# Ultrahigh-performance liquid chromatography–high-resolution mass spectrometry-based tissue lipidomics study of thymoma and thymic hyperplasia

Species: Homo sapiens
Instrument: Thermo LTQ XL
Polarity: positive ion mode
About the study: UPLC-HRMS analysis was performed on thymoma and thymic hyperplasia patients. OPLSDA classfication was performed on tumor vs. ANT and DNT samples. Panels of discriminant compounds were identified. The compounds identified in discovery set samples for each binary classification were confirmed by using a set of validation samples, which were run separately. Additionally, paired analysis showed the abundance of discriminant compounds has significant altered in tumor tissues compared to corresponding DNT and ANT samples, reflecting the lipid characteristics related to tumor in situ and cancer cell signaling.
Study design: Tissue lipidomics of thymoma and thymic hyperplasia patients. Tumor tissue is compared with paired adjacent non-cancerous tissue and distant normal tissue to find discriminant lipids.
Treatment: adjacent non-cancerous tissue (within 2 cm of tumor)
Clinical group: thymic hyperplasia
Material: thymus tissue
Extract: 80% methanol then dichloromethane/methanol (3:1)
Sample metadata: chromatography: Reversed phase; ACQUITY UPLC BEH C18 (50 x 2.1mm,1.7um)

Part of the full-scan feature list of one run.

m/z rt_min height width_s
132.102 16.80 1.1e5 7
796.739 16.80 8.5e4 11
102.127 16.82 9.8e5 12
822.756 16.82 2.0e5 10
827.708 16.82 1.1e4 16
200.081 16.82 8.0e3 5
121.122 16.84 8.3e5 7
848.772 16.84 2.1e5 10
874.788 16.84 1.8e5 9
118.086 16.84 1.2e5 13
900.802 16.84 1.1e5 10
928.832 16.84 2.8e4 12
878.807 16.84 8.4e3 12
895.714 16.84 7.9e3 12
879.739 16.85 1.2e4 10
853.724 16.85 1.2e4 12
904.821 16.85 7.9e3 10
905.755 16.87 7.9e3 13
103.111 16.89 1.8e5 8
102.127 16.90 9.0e5 6
338.333 16.90 1.1e4 8
198.217 16.90 1.1e4 3
812.760 16.90 8.3e3 13
118.086 16.92 1.1e5 4
429.372 16.94 7.9e3 6
836.771 16.95 1.0e5 12
810.755 16.95 6.3e4 11
862.785 16.97 3.5e4 14
102.126 16.97 1.9e4 6
385.343 16.97 8.6e3 11
177.034 16.99 1.1e5 47
891.819 16.99 1.0e4 9
888.800 16.99 9.3e3 15
385.361 16.99 8.1e3 11
384.338 17.02 2.4e4 5
102.127 17.04 9.5e5 14
118.086 17.04 1.2e5 19
132.102 17.04 1.0e5 20
103.111 17.07 1.9e5 11
902.819 17.09 2.8e5 8
198.214 17.09 1.2e4 35
871.713 17.09 1.1e4 12
923.745 17.09 1.0e4 6
100.315 17.09 9.9e3 6
121.122 17.10 9.2e5 16
102.127 17.10 9.0e5 4
876.805 17.10 5.5e5 9
850.789 17.10 4.6e5 9
904.833 17.10 1.2e5 8
824.771 17.10 1.1e5 9
930.848 17.10 4.9e4 9
881.756 17.10 2.6e4 9
897.729 17.10 1.4e4 11
907.771 17.10 1.2e4 10
855.740 17.12 2.1e4 10
121.122 17.14 8.5e5 6
174.160 17.14 1.3e5 58
102.127 17.15 9.9e5 7
116.143 17.15 8.5e4 36
189.102 17.15 6.2e4 24
429.372 17.17 9.6e3 16
103.111 17.19 2.0e5 4
384.329 17.19 1.1e4 26
838.785 17.20 3.6e4 12
198.216 17.20 1.0e4 8
121.120 17.20 9.8e3 6
102.127 17.22 1.0e6 6
429.422 17.22 1.0e4 8
384.325 17.22 8.3e3 16
864.801 17.24 3.9e4 12
890.815 17.24 1.2e4 16
384.371 17.24 8.5e3 16
918.847 17.24 7.7e3 8
102.127 17.25 9.2e5 4
138.055 17.25 7.8e4 45
102.127 17.29 1.0e6 8
384.364 17.32 9.9e3 7
103.111 17.34 2.1e5 7
904.834 17.35 1.2e5 9
932.863 17.35 3.2e4 7
909.787 17.35 8.0e3 8
908.853 17.35 7.7e3 8
102.127 17.37 9.1e5 5
878.819 17.37 2.3e5 8
103.111 17.37 2.0e5 6
883.771 17.37 1.1e4 8
121.120 17.37 1.1e4 11
852.801 17.39 5.5e4 10
121.122 17.40 1.0e6 14
102.127 17.40 9.7e5 4
384.331 17.40 1.1e4 7
385.342 17.40 7.6e3 24
198.216 17.42 1.2e4 4
102.127 17.44 9.1e5 5
118.086 17.47 1.2e5 9
102.127 17.49 1.0e6 6
338.333 17.49 1.3e4 6
867.818 17.49 8.4e3 15
121.122 17.50 1.0e6 4
103.111 17.50 2.1e5 6
892.831 17.50 1.4e4 16
200.080 17.52 7.7e3 13
102.127 17.54 9.6e5 4
338.329 17.54 9.8e3 28
198.210 17.55 1.1e4 9
121.122 17.62 9.9e5 3
384.356 17.62 3.4e4 64
907.850 17.62 2.6e4 9
171.149 17.64 8.0e4 45
880.832 17.64 3.5e4 9
932.863 17.64 2.5e4 11
958.878 17.64 9.8e3 12
102.127 17.67 1.1e6 11
429.427 17.67 7.8e3 9
103.111 17.69 2.3e5 10
118.086 17.69 1.2e5 11
132.102 17.69 1.0e5 34
116.143 17.69 8.4e4 27
103.111 17.72 2.4e5 5
920.862 17.72 1.5e4 11
894.846 17.74 1.1e4 12
200.081 17.74 8.3e3 19
946.877 17.75 8.5e3 12
118.086 17.77 1.2e5 6
103.111 17.79 2.3e5 8
132.102 17.84 9.3e4 8
171.149 17.84 8.0e4 9
960.894 17.84 2.7e4 10
102.127 17.85 1.1e6 7
118.086 17.85 1.2e5 9
934.878 17.85 2.9e4 10
908.863 17.85 2.7e4 9
121.122 17.87 1.0e6 5
103.111 17.87 2.3e5 5
121.122 17.90 1.1e6 22
102.127 17.94 1.0e6 4
